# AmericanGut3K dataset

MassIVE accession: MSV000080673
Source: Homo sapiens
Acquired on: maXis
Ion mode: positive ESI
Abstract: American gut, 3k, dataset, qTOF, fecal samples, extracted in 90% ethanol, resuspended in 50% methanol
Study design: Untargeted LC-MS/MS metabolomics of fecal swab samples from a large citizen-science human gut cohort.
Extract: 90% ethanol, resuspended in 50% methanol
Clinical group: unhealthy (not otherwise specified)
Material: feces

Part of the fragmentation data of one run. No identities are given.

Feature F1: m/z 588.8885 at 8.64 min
109.0995	46
115.1138	40
117.0866	49
131.0708	33
227.2009	999
228.2027	196
255.2303	70
257.1797	42
310.3100	31
323.2189	43
441.3372	32
585.4345	32
585.9090	311
586.4089	240
588.8880	520

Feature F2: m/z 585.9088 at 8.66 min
175.1302	32
183.1727	38
200.1721	33
227.2007	999
228.2036	253
255.2279	95
279.1864	50
283.2599	32
284.2750	31
558.0135	45
583.4280	35
583.5373	41
585.9087	233

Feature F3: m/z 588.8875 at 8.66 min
86.0619	60
87.0451	40
115.1113	41
117.0878	73
123.1132	64
133.0853	56
171.1347	40
173.1510	36
175.1325	54
183.1735	45
227.2008	999
228.2048	78
255.2143	56
262.2048	39
339.3272	52
523.8243	51
585.3940	83
585.9094	342
586.4089	225
586.4677	81
586.9127	102
588.8889	746

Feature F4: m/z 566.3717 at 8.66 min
85.0291	38
89.0565	35
133.0875	61
157.0808	35
175.0917	70
183.1722	80
199.1667	66
227.1553	48
227.1993	979
228.2026	174
233.1888	37
255.1349	35
282.2811	77
283.2685	59
296.3004	38
310.3127	96
311.3009	116
323.2146	41
359.2822	39
563.9068	156
564.3911	121
566.3730	999

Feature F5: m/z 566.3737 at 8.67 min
81.0311	41
83.0894	28
117.0947	23
183.1678	56
199.1742	74
225.0752	29
227.1324	25
227.2005	673
228.2051	165
233.1772	28
282.2789	80
283.2698	41
298.2807	27
310.3111	120
311.3113	36
377.2152	24
399.0357	32
472.7585	27
563.3348	27
563.8895	85
564.3923	89
566.3716	999

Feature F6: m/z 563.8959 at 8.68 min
85.1001	47
87.0525	38
123.1167	35
125.0182	40
133.0872	47
183.1715	75
199.1685	41
200.1715	48
227.2008	999
228.2030	89
255.2281	109
279.1813	46
282.2804	104
283.2830	47
293.1988	34
297.1543	40
301.1964	50
310.3118	34
311.2930	34
312.2938	77
561.3199	100
563.8875	163

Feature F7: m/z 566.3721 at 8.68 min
81.0711	21
117.0491	29
199.1468	21
199.1633	26
227.1995	461
228.2034	70
229.2130	18
255.2279	25
279.1931	25
279.6902	28
280.2621	18
282.2794	29
283.2631	33
283.2913	24
299.3078	20
309.3289	17
310.3108	37
311.2993	22
563.8462	17
563.8971	181
564.3974	142
566.3740	999

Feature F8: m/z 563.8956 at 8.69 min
101.0636	55
150.9156	64
159.1081	37
172.1382	41
183.1740	140
227.1668	37
227.1998	999
228.2016	99
229.2068	85
247.8100	49
247.9020	39
255.2320	135
264.2773	42
282.2930	48
298.2858	53
310.3159	94
311.2957	71
327.3332	47
546.5909	48
561.3250	142
562.3279	112
563.8983	213

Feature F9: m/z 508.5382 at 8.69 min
133.0869	278
162.9115	117
179.1451	109
227.1941	294
256.2629	999
257.2642	318
267.7023	145
284.2895	548
285.3040	246
303.8237	129
309.1821	105
339.3298	282
340.3299	230
393.7180	185
395.8129	141
442.2651	133
456.9884	117
481.9696	133
486.8407	137
490.4054	133
496.8527	113
501.0713	113

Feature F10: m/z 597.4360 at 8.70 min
101.0947	21
115.1112	46
117.0905	65
171.1380	16
173.1532	65
175.1303	24
233.1791	20
249.2005	16
284.2653	21
310.3174	17
311.3076	16
312.3059	29
327.2029	21
339.3249	137
340.3316	89
341.2350	16
577.4664	31
579.4622	20
594.3735	25
594.4926	40
595.4079	18
597.4336	999

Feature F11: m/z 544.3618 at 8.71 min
87.0434	50
109.0983	29
120.0799	31
138.1364	31
183.1756	61
184.1736	42
199.1287	31
199.1704	44
215.1501	30
227.2008	775
228.2036	64
233.1721	27
237.2303	43
263.8126	27
301.2960	31
353.2256	30
363.3285	54
451.0052	42
514.0900	30
541.4129	76
542.3829	44
544.3575	999

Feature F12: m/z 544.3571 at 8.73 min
99.0767	27
117.0928	27
133.0890	33
175.1340	29
183.1737	33
186.1281	42
211.2067	26
215.1437	40
227.1990	221
244.1660	29
265.1669	27
283.2775	28
290.1766	26
299.0294	31
333.1934	48
359.2361	35
372.9916	28
541.3640	52
541.8602	29
542.2682	32
542.3793	48
544.3589	999

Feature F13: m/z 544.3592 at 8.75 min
83.0864	98
117.0901	214
175.1369	116
177.1094	75
183.1727	121
227.1928	325
228.1536	98
233.1746	72
239.2120	67
245.2235	67
276.2084	126
283.2675	80
301.2954	75
311.3013	83
313.2798	72
473.8799	106
483.2339	77
495.8203	75
527.5265	72
541.3683	106
542.2241	116
544.3588	999

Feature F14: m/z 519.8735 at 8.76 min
84.0296	163
89.0561	93
95.0839	140
98.9797	79
117.0920	121
147.0790	107
183.1676	79
208.9070	126
227.1629	135
227.1987	999
228.1996	257
229.2023	154
231.1961	173
268.2589	145
282.2871	117
311.3018	149
321.1254	168
352.9086	131
471.1436	93
479.9986	149
516.3452	89
516.4431	149

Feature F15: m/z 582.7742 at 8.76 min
81.0332	999
86.0617	590
87.0437	530
150.1330	469
174.1112	530
203.1257	484
205.2018	484
235.2490	560
243.1847	726
267.1579	500
283.2661	711
296.2691	500
302.2904	484
311.2852	681
323.7036	515
331.9726	757
544.5820	484
557.3531	500
564.3596	545
579.4275	515
580.3916	515
580.4669	999

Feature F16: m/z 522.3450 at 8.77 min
97.0294	157
99.0704	120
101.0005	157
123.1108	87
172.1707	136
185.0522	99
190.9033	301
199.1290	87
201.0098	103
227.2016	598
228.2004	206
255.2332	107
282.2774	194
300.0608	107
442.4100	103
464.4345	91
465.5177	116
479.4234	153
505.0685	132
518.7824	107
520.4282	128
522.3470	999

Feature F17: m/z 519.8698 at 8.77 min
95.0840	163
98.9786	163
100.0580	157
111.1007	157
119.9956	170
133.0846	251
181.1627	214
191.9501	163
227.2005	999
255.2355	163
271.2221	151
299.0721	283
311.2825	151
313.2835	346
320.2945	151
385.3672	163
397.1573	214
400.0494	157
479.3253	327
517.3196	371
517.3532	390
517.8763	176

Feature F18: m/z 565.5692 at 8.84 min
86.0949	67
103.0742	56
115.0733	51
117.0910	49
131.1046	51
141.1684	54
188.1476	65
215.1062	49
227.1967	49
244.1761	54
281.2948	111
282.2800	999
283.2836	141
299.3063	298
300.3034	106
309.3243	67
310.3125	646
311.3116	195
327.3306	136
563.3397	56
563.4904	59
565.5724	531

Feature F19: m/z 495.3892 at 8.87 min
85.0966	179
87.0423	358
98.9852	999
99.0792	220
109.1029	200
113.0602	234
189.1469	200
227.1977	131
242.2808	152
267.1768	579
268.1750	124
283.1707	172
289.1422	193
435.3582	675
436.3664	193
437.1910	193
457.3392	386
458.7834	110
477.2351	234
492.5262	241
493.5513	138

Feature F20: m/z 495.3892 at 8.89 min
97.0968	83
98.9837	999
155.0061	135
173.9992	74
255.2261	92
267.1675	388
283.1800	135
300.1016	170
303.2916	83
435.3474	554
435.3853	126
436.3647	214
450.5083	83
469.7400	87
477.2936	74
477.3851	78
479.3198	100
492.4834	144
493.2325	92
493.5442	140

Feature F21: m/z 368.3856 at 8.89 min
115.0767	59
321.8149	35
344.8340	33
349.3408	39
366.3855	33
368.3890	999

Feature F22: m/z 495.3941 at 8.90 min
79.0525	75
98.9844	999
171.1031	101
242.2826	71
243.2838	119
261.1625	82
264.1311	86
267.1698	608
270.3224	86
332.0964	119
377.3791	157
409.3064	89
412.2347	82
435.3611	164
436.3604	101
436.3868	116
438.2427	89
457.3496	63
477.2821	71
493.5590	93

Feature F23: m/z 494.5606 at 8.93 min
88.0495	25
95.0858	12
98.9841	359
116.9947	39
133.0841	15
242.2715	13
267.1729	31
270.3221	28
283.1734	17
310.1118	18
311.2950	22
332.7328	13
363.1571	20
430.3473	13
435.3694	53
436.3590	15
447.3502	18
491.0594	11
492.3741	14
492.5278	13
494.5663	999

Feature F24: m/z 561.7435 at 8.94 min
99.0809	34
281.2981	108
282.2801	999
283.2807	86
299.3011	126
309.3258	119
310.3113	741
311.3119	144
327.3391	60
516.3086	32
559.3842	140

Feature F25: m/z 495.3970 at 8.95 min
98.9839	999
116.9935	124
151.1462	104
155.0155	87
177.1607	117
194.8478	141
229.0477	80
264.7104	131
267.1752	191
270.3134	77
284.2668	74
295.8366	80
404.1542	77
420.1438	87
435.3601	443
453.3263	104
467.3528	74
481.2863	94
492.5007	137
493.2173	151
493.4093	131
493.5325	91

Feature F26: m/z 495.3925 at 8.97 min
98.9843	999
111.1182	133
116.9935	107
117.0913	97
145.0825	68
153.0074	100
203.1238	183
255.2296	82
267.1716	587
269.0341	82
279.8648	107
284.1662	72
285.1857	136
342.8264	68
387.3981	82
435.3524	244
436.3549	75
437.3627	90
457.3398	147
474.2845	75
490.7988	104
493.8645	57

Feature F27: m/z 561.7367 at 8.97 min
115.0858	32
117.0916	44
281.2915	147
282.2784	999
283.2728	30
299.3080	132
309.3281	177
310.3103	844
311.3089	56
327.3361	104
441.2630	32
559.3797	166
559.4188	34

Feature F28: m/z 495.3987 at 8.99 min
80.9731	52
87.0446	69
98.9848	999
102.0643	42
116.9960	64
122.8612	34
177.1125	33
203.1275	68
242.2838	38
267.1776	96
270.3279	47
284.2726	37
328.8179	42
356.4370	41
365.2600	46
435.3620	232
437.3738	33
457.3356	34
487.9085	39
492.4667	49
492.5091	37
493.2212	42

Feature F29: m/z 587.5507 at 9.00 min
87.0435	140
88.0464	68
111.0713	112
115.1073	63
133.0856	66
147.1152	66
175.1348	87
215.1675	57
250.9267	63
255.2322	125
279.2774	61
354.0628	78
399.1578	66
531.2424	70
539.5531	76
584.4670	61
584.7208	63
585.3985	102
585.4701	78
585.5280	123
585.5709	89
587.5530	999

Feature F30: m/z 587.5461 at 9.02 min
87.0430	86
101.0947	86
114.0600	106
115.1112	101
156.0956	106
209.0252	67
255.2400	136
268.9863	74
279.2792	76
303.1381	79
307.2644	67
316.2188	69
389.0247	106
407.0473	76
444.3510	74
451.3295	67
458.2534	264
510.2796	89
531.2424	72
557.9785	72
585.4222	89
587.5428	999
